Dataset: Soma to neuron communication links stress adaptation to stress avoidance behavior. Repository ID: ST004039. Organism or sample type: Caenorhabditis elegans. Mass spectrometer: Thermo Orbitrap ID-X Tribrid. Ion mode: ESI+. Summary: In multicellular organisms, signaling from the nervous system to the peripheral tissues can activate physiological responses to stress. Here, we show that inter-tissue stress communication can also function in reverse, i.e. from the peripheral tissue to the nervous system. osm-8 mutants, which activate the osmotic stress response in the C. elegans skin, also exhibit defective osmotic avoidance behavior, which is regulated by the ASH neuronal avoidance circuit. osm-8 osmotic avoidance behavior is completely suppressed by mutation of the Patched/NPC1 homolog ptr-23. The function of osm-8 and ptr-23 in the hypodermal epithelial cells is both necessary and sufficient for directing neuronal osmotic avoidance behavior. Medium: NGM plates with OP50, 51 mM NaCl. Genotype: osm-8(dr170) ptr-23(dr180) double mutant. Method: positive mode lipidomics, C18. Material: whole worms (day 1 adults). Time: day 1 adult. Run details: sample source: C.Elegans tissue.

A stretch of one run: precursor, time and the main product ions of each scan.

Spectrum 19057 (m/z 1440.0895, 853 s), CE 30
Mass: 184.074; 250.271; 474.119
abundance: 100.0; 25.9; 27.0

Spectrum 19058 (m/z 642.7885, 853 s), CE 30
Mass: 81.722; 93.231; 94.691; 96.914; 116.338; 180.588; 438.860; 601.110
abundance: 95.6; 90.7; 98.1; 87.9; 88.5; 95.6; 100.0; 91.4

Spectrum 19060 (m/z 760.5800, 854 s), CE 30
Mass: 97.076; 184.073; 185.077; 186.078; 310.308; 565.275
abundance: 4.6; 100.0; 8.8; 4.0; 4.7; 3.8

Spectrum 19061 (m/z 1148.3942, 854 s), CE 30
Mass: 142.945; 202.056; 366.175; 461.898; 765.552
abundance: 75.7; 81.2; 97.3; 100.0; 92.8

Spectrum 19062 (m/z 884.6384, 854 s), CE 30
Mass: 184.075; 589.514; 676.499; 679.152
abundance: 32.7; 100.0; 19.7; 22.3

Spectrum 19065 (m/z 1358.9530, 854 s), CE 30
Mass: 153.064; 496.272; 551.324; 664.451
abundance: 59.0; 85.0; 100.0; 61.9

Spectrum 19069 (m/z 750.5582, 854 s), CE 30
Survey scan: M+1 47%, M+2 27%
Mass: 88.112
abundance: 100.0

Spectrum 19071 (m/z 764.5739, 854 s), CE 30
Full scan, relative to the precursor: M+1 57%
Mass: 102.128
abundance: 100.0

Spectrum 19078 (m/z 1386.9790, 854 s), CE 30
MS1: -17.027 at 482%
Mass: 303.203; 370.652; 495.267; 551.325; 607.391; 608.399; 663.456; 664.456
abundance: 42.4; 37.7; 61.5; 82.8; 88.0; 44.0; 80.7; 100.0

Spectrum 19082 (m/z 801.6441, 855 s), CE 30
Mass: 86.096; 184.073; 185.077
abundance: 3.1; 100.0; 11.8

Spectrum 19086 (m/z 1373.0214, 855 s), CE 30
Mass: 439.203; 440.207; 495.266; 496.269; 497.271; 551.329; 552.332; 553.335; 607.391; 608.394; 609.398; 663.454; 664.457; 665.460
abundance: 9.4; 6.2; 60.2; 57.2; 13.2; 74.8; 81.0; 28.5; 71.3; 100.0; 40.1; 51.0; 90.2; 38.5

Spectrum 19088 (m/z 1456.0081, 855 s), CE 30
Mass: 184.073; 262.836
abundance: 100.0; 57.6

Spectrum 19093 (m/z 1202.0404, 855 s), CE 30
Mass: 465.458; 470.470; 1072.117; 1132.618
abundance: 88.2; 84.9; 100.0; 83.4

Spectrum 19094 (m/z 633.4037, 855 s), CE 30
Mass: 69.187; 106.289; 109.903; 243.794; 288.416; 330.314
abundance: 79.3; 87.7; 91.9; 94.0; 89.6; 100.0

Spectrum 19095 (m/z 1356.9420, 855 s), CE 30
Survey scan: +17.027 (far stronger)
Mass: 151.143; 230.992; 415.414; 470.569; 495.267; 551.328; 607.390; 611.528; 663.455; 805.528; 860.152
abundance: 22.6; 16.9; 18.4; 17.1; 40.5; 80.8; 100.0; 21.7; 64.5; 18.8; 20.4

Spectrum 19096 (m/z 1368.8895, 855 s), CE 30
Mass: 278.095; 302.730; 439.206; 495.265; 495.347; 551.328; 551.432; 552.332; 607.392; 608.399; 663.454; 664.459; 666.762
abundance: 3.7; 4.7; 9.8; 70.4; 6.0; 95.3; 5.9; 9.7; 100.0; 6.9; 74.6; 9.0; 3.7

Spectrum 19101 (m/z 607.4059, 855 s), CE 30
Mass: 383.141; 439.203; 440.206; 495.265; 496.269; 551.328; 552.331
abundance: 10.1; 38.6; 2.5; 100.0; 7.5; 27.7; 2.5

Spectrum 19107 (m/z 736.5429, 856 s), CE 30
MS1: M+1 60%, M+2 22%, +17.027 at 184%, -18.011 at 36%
Mass: 322.323; 495.266; 517.435; 529.085; 551.330; 607.394
abundance: 24.6; 100.0; 22.3; 23.3; 97.0; 76.6

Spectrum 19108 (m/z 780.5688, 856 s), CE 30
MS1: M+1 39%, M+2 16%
Mass: 86.096; 118.122; 184.073
abundance: 2.4; 100.0; 2.2

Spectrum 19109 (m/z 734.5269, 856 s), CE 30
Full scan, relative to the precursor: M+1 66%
Mass: 184.074; 238.027; 325.258; 409.002; 471.195; 524.284; 605.551
abundance: 100.0; 47.7; 49.2; 41.9; 48.8; 41.0; 74.1

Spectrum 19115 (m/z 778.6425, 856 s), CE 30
Mass: 86.096; 116.143; 125.000; 184.073; 185.076; 186.078; 187.081
abundance: 4.3; 23.4; 2.7; 100.0; 31.6; 20.3; 2.4

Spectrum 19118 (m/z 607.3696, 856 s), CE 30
Mass: 383.141; 439.203; 495.265; 496.269; 551.328
abundance: 9.7; 38.1; 100.0; 4.7; 27.9

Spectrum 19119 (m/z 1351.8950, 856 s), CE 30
Mass: 159.060; 264.134; 307.991; 420.354; 516.096; 550.862; 685.440; 686.435; 687.440; 688.447; 689.453; 950.860
abundance: 7.2; 7.4; 7.7; 7.1; 7.9; 10.2; 26.8; 57.3; 100.0; 50.2; 8.7; 8.9

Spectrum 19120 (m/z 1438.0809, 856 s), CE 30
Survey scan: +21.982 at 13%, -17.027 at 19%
Mass: 184.073; 361.729; 514.075
abundance: 100.0; 5.5; 5.6

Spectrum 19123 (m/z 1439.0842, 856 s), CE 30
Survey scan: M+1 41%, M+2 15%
Mass: 184.073; 185.076; 345.249; 376.229
abundance: 100.0; 10.7; 6.1; 5.4

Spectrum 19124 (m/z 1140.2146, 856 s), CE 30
Mass: 119.977; 284.626; 713.106
abundance: 95.9; 86.5; 100.0

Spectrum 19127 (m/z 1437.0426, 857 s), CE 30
Mass: 184.073; 352.659; 553.122; 577.518; 578.515; 665.524; 686.214; 716.025; 797.791
abundance: 100.0; 11.7; 12.6; 34.4; 17.1; 12.1; 11.9; 12.9; 13.8

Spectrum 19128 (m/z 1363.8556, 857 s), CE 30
Mass: 214.063; 461.711; 649.736; 701.410; 1230.353
abundance: 6.6; 6.4; 6.3; 100.0; 6.7

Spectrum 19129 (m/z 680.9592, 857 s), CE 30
Mass: 96.885; 439.203; 440.209; 495.170; 495.265; 496.269; 551.329; 552.332; 602.133; 607.391; 608.394; 663.453; 664.451
abundance: 2.3; 15.3; 3.2; 2.8; 99.3; 31.0; 100.0; 40.0; 2.7; 80.7; 32.8; 29.4; 13.5

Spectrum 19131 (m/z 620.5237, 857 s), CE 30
Mass: 171.041; 178.890; 184.073; 212.934; 325.271
abundance: 74.0; 58.1; 100.0; 60.8; 73.6

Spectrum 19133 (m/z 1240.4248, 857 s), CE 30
Mass: 135.067; 220.105; 227.925; 440.874; 473.934; 518.547; 537.532; 612.049; 623.016; 675.307; 683.025; 688.780; 723.090; 1027.949
abundance: 73.4; 73.2; 73.9; 73.7; 73.6; 83.3; 76.3; 78.7; 81.5; 77.8; 89.7; 91.2; 77.8; 100.0

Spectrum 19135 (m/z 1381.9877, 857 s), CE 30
Mass: 435.469; 577.520; 578.521; 807.154
abundance: 6.3; 100.0; 74.8; 6.7

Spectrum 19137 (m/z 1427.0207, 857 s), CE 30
Mass: 184.073; 200.964; 329.409; 1163.567
abundance: 100.0; 60.5; 65.2; 66.5

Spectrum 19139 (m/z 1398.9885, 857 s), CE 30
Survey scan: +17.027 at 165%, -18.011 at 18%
Mass: 467.820; 1242.280
abundance: 95.8; 100.0

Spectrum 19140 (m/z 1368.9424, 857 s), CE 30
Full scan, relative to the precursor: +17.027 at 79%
Mass: 306.234; 419.217; 469.198; 495.266; 551.331; 552.341; 607.394; 663.454; 1049.082
abundance: 9.0; 8.4; 8.4; 74.4; 92.7; 8.5; 100.0; 79.0; 10.1

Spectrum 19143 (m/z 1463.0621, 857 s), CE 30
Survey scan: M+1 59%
Mass: 184.073; 305.824; 317.252; 368.858; 1184.643
abundance: 100.0; 4.7; 4.3; 5.0; 5.5

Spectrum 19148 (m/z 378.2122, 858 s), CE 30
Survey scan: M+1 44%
Mass: 50.403; 68.814; 77.234; 82.571; 97.066; 99.044; 281.743
abundance: 80.6; 74.6; 96.5; 88.7; 93.1; 100.0; 92.7

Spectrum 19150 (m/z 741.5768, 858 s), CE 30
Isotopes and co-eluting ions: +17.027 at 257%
Mass: 80.050; 84.096; 97.952; 120.966; 135.117; 164.009; 238.254; 239.254; 250.253; 251.257; 272.298; 561.543; 570.547; 667.919
abundance: 9.1; 6.1; 5.9; 8.0; 8.3; 8.1; 14.8; 8.0; 70.0; 36.9; 7.6; 23.6; 100.0; 6.3

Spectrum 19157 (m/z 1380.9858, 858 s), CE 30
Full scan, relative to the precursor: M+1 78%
Mass: 577.520; 578.521; 603.435; 1094.224
abundance: 100.0; 8.1; 4.6; 5.1

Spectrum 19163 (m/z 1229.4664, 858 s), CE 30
Mass: 145.432; 260.978; 589.245; 970.066
abundance: 100.0; 89.4; 79.6; 95.9

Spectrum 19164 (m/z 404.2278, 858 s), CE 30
Mass: 85.787; 147.102; 293.164; 316.428
abundance: 89.8; 90.9; 91.5; 100.0

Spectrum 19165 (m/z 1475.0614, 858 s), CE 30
Mass: 154.472; 184.073; 586.182; 846.807
abundance: 55.5; 100.0; 73.4; 64.1

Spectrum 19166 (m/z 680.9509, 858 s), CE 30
Mass: 185.180; 439.203; 495.266; 496.269; 551.329; 552.332; 607.391; 608.393; 663.453; 664.461
abundance: 4.0; 12.4; 100.0; 23.1; 97.4; 28.0; 66.7; 31.9; 23.7; 11.8

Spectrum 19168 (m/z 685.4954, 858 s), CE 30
Mass: 76.160
abundance: 100.0

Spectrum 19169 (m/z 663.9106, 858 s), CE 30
Mass: 383.141; 439.203; 440.207; 495.266; 496.270; 551.329; 552.332; 607.392; 608.395
abundance: 3.6; 23.2; 5.3; 100.0; 27.6; 58.8; 19.0; 24.4; 9.7

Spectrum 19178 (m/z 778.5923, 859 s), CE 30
Mass: 86.096; 116.143; 184.073; 185.077; 186.078
abundance: 3.4; 10.4; 100.0; 32.5; 20.9

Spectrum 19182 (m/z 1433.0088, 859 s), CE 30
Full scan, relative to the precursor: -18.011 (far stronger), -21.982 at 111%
Mass: 175.914; 206.113; 629.548; 689.562; 732.805
abundance: 47.3; 50.4; 100.0; 58.0; 57.2

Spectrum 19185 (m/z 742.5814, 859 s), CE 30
Mass: 80.050; 102.127; 164.009; 184.933; 250.253; 251.258; 571.550
abundance: 29.6; 40.9; 21.7; 23.8; 29.6; 31.8; 100.0

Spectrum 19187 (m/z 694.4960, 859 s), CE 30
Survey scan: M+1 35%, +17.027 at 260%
Mass: 233.803; 244.747; 495.267; 513.838; 551.326; 607.390; 663.463
abundance: 14.7; 17.4; 100.0; 19.0; 87.4; 70.2; 19.2

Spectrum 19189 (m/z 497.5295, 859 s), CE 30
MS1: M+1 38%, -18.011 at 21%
Mass: 62.057; 89.060; 97.949; 100.941; 459.115
abundance: 81.4; 83.5; 80.8; 100.0; 97.7

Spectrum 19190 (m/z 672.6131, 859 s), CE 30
Mass: 78.105; 89.060; 133.085; 156.941; 177.113; 399.939; 528.085
abundance: 32.5; 100.0; 47.8; 37.7; 48.9; 37.9; 38.5

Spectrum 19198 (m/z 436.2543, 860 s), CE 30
Mass: 51.896; 53.791; 86.860; 122.223; 149.023; 154.266; 162.670; 167.034; 409.616
abundance: 19.3; 20.8; 22.7; 18.6; 100.0; 18.6; 18.5; 27.8; 20.3

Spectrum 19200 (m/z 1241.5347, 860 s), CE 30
Mass: 166.160; 202.108; 216.123; 284.186; 285.181
abundance: 61.5; 51.4; 100.0; 59.5; 64.9

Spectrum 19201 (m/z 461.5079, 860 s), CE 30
Mass: 57.070; 69.070; 71.086; 83.085; 85.101; 88.113; 97.101; 98.898; 100.992; 111.117; 305.839; 389.751; 427.425
abundance: 59.0; 43.7; 63.3; 58.9; 32.3; 26.7; 100.0; 29.5; 29.8; 79.8; 31.4; 25.7; 29.1

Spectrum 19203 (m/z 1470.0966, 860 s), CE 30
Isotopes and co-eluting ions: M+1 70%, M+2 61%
Mass: 302.910; 536.355; 577.515; 611.538; 1200.257
abundance: 38.0; 46.0; 60.0; 100.0; 37.4

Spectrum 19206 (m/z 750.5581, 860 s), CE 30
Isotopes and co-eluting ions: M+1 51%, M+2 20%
Mass: 88.112; 184.073
abundance: 100.0; 2.5

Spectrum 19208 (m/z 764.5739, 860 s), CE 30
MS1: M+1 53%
Mass: 102.128
abundance: 100.0

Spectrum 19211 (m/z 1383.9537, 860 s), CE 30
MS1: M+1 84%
Mass: 143.555; 229.965; 281.890; 1238.426
abundance: 95.0; 89.2; 72.8; 100.0

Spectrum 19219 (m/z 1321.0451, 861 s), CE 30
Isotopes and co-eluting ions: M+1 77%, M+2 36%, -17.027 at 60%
Mass: 270.078; 495.265; 545.732; 551.328; 607.391; 663.455; 711.102
abundance: 12.1; 70.2; 16.8; 89.9; 100.0; 71.7; 13.8

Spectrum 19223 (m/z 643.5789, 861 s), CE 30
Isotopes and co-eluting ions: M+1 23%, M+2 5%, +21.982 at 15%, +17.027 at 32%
Mass: 82.086; 83.049; 89.060; 97.101; 111.117; 113.060; 114.063; 115.064; 133.086; 173.081; 177.112; 194.918; 332.263
abundance: 30.0; 37.0; 84.2; 49.8; 61.8; 100.0; 50.7; 29.5; 82.0; 34.8; 34.6; 33.5; 31.7

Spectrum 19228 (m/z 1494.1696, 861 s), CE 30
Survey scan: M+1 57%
Mass: 184.073; 185.076; 314.973; 607.195; 632.720
abundance: 100.0; 6.4; 4.9; 4.8; 4.5

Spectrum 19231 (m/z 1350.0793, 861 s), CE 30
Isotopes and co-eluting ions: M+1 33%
Mass: 186.853; 222.840; 257.249; 315.876; 551.330; 685.442; 686.440; 687.442
abundance: 12.9; 12.3; 12.7; 17.0; 18.7; 66.5; 100.0; 46.9

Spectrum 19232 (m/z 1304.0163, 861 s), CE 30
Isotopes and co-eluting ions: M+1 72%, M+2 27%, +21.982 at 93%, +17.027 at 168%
Mass: 439.205; 452.500; 487.814; 495.267; 551.330; 552.331; 607.391; 663.451; 663.564; 664.559; 939.666
abundance: 11.8; 5.2; 4.9; 76.0; 87.0; 10.5; 72.9; 19.1; 100.0; 6.7; 5.7

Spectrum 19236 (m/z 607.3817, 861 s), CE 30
Mass: 383.141; 439.203; 495.266; 496.269; 551.328
abundance: 9.4; 38.4; 100.0; 5.2; 29.0

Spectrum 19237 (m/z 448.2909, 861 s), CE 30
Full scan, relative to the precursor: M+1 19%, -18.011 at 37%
Mass: 88.112; 110.023; 168.017; 325.234
abundance: 100.0; 39.4; 30.7; 34.3

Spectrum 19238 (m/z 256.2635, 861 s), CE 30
Mass: 58.314; 66.013; 72.129; 104.603; 238.186; 256.263
abundance: 16.6; 14.8; 14.6; 16.1; 15.9; 100.0

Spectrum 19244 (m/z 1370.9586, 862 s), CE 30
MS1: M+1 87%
Mass: 158.988; 495.265; 551.328; 607.391; 663.459; 948.816; 1039.121
abundance: 14.1; 43.9; 99.0; 100.0; 81.8; 15.0; 16.6

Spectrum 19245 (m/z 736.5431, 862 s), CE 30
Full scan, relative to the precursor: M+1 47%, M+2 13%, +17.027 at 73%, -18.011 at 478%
Mass: 80.310; 176.909; 185.128
abundance: 59.1; 64.3; 100.0

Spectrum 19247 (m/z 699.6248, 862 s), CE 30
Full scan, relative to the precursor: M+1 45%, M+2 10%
Mass: 83.965; 93.994; 97.984; 99.942; 105.051; 180.031
abundance: 74.5; 70.9; 100.0; 79.5; 80.0; 73.3

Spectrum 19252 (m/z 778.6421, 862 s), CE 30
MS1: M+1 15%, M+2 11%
Mass: 86.096; 87.100; 116.143; 148.924; 184.073; 185.076; 186.077; 187.082; 725.445
abundance: 3.6; 2.4; 4.2; 2.2; 100.0; 30.6; 25.9; 2.8; 2.3

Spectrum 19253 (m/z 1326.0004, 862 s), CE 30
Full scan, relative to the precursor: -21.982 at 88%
Mass: 209.761; 303.794; 551.334; 607.392; 663.556; 664.562; 678.659; 685.435; 686.442
abundance: 3.1; 3.8; 4.2; 3.9; 51.6; 6.0; 3.3; 100.0; 9.1

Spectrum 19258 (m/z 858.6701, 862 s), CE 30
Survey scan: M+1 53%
Mass: 146.982; 184.073; 404.405; 603.532; 675.531; 676.543; 799.525
abundance: 16.6; 100.0; 4.0; 22.1; 39.0; 8.3; 14.8

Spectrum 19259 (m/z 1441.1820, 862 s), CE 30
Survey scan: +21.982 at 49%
Mass: 161.119; 184.073; 279.553; 298.528; 300.738; 311.594
abundance: 13.2; 100.0; 12.9; 12.0; 13.3; 14.8

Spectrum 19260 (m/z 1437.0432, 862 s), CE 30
Mass: 184.074; 263.980; 578.524; 591.534; 614.540; 737.513; 738.536; 796.585; 797.604
abundance: 58.1; 22.4; 25.1; 31.2; 89.8; 47.5; 100.0; 46.5; 72.0

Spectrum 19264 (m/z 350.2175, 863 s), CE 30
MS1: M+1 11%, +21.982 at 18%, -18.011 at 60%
Mass: 53.327; 113.060; 132.486; 176.417
abundance: 77.0; 99.5; 94.0; 100.0

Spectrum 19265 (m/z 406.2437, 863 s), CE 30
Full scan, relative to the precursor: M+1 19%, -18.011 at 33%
Mass: 120.144; 125.967; 137.824; 388.250
abundance: 90.8; 94.2; 100.0; 91.8

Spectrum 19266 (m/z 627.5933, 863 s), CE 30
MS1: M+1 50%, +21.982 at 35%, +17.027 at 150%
Mass: 114.211; 438.350; 462.345
abundance: 83.2; 100.0; 83.6

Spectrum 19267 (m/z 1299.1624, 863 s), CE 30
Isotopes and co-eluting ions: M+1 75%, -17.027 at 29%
Mass: 155.829; 173.081; 276.216; 413.020; 446.159
abundance: 14.1; 100.0; 13.2; 14.5; 12.5

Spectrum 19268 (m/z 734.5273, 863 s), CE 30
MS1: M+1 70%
Mass: 119.555; 232.892; 503.255; 561.577
abundance: 72.4; 74.8; 86.5; 100.0

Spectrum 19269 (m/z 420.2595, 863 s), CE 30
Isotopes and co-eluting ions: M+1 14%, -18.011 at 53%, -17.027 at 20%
Mass: 104.027; 144.210; 166.161
abundance: 86.8; 100.0; 87.3

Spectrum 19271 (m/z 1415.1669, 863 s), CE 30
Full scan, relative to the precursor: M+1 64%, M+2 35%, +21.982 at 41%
Mass: 168.069; 184.074; 755.758
abundance: 25.6; 100.0; 24.9

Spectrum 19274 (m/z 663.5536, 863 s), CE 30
Mass: 383.141; 439.203; 440.206; 495.265; 496.269; 551.328; 552.331; 607.391; 608.394; 663.558
abundance: 4.2; 26.7; 2.1; 100.0; 8.7; 56.6; 6.2; 23.2; 2.6; 47.3

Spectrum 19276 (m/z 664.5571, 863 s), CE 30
Mass: 383.141; 384.145; 439.203; 440.207; 495.266; 496.269; 497.273; 551.329; 552.332; 553.334; 607.392; 608.394; 664.562
abundance: 2.2; 2.6; 15.1; 21.9; 39.4; 100.0; 6.1; 16.5; 64.8; 3.7; 3.0; 26.9; 62.4

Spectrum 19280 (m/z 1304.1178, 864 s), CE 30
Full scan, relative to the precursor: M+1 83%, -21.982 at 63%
Mass: 432.487; 495.266; 551.326; 607.393; 614.884; 663.558; 664.554; 1142.485; 1295.635
abundance: 2.4; 17.4; 25.1; 16.4; 2.3; 100.0; 9.5; 2.8; 2.5

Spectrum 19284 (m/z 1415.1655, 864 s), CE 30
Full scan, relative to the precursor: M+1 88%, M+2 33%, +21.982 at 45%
Mass: 166.771; 184.074; 285.881; 1077.823
abundance: 24.3; 100.0; 21.4; 25.9

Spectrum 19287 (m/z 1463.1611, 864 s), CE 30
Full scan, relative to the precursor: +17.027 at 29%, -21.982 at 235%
Mass: 184.073; 639.534; 763.528; 822.600
abundance: 74.6; 86.9; 65.1; 100.0

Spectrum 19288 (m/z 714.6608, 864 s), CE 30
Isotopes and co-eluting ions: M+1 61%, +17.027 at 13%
Mass: 95.085; 252.926; 292.299; 325.274; 326.278; 337.230; 337.277; 390.279; 561.603
abundance: 6.8; 6.4; 6.5; 100.0; 10.7; 6.4; 7.8; 16.2; 6.8

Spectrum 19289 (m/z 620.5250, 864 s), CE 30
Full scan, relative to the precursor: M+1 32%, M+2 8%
Mass: 84.908; 114.152; 163.148; 184.074; 255.984; 299.260; 325.274; 335.255; 543.789; 549.473
abundance: 24.3; 24.7; 32.3; 73.1; 31.1; 36.6; 100.0; 48.5; 25.1; 26.7

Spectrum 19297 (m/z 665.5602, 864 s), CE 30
Mass: 73.951; 112.086; 384.147; 440.207; 441.211; 495.266; 496.269; 497.272; 498.277; 552.332; 553.335; 608.394; 609.399; 665.567
abundance: 5.8; 3.3; 6.1; 20.9; 15.0; 12.7; 71.7; 100.0; 6.0; 34.6; 73.3; 8.2; 35.5; 85.0

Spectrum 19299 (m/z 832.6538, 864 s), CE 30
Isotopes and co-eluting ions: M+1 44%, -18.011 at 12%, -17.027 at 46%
Mass: 91.980; 184.073; 346.655; 659.267; 770.202; 774.617
abundance: 7.1; 100.0; 7.0; 8.2; 7.5; 9.0

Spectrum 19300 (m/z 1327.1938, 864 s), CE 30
Mass: 192.249; 484.790; 663.560; 664.556; 685.437; 686.435; 687.447; 944.867; 1060.666
abundance: 12.0; 11.2; 58.4; 48.7; 86.3; 100.0; 13.7; 11.7; 12.4
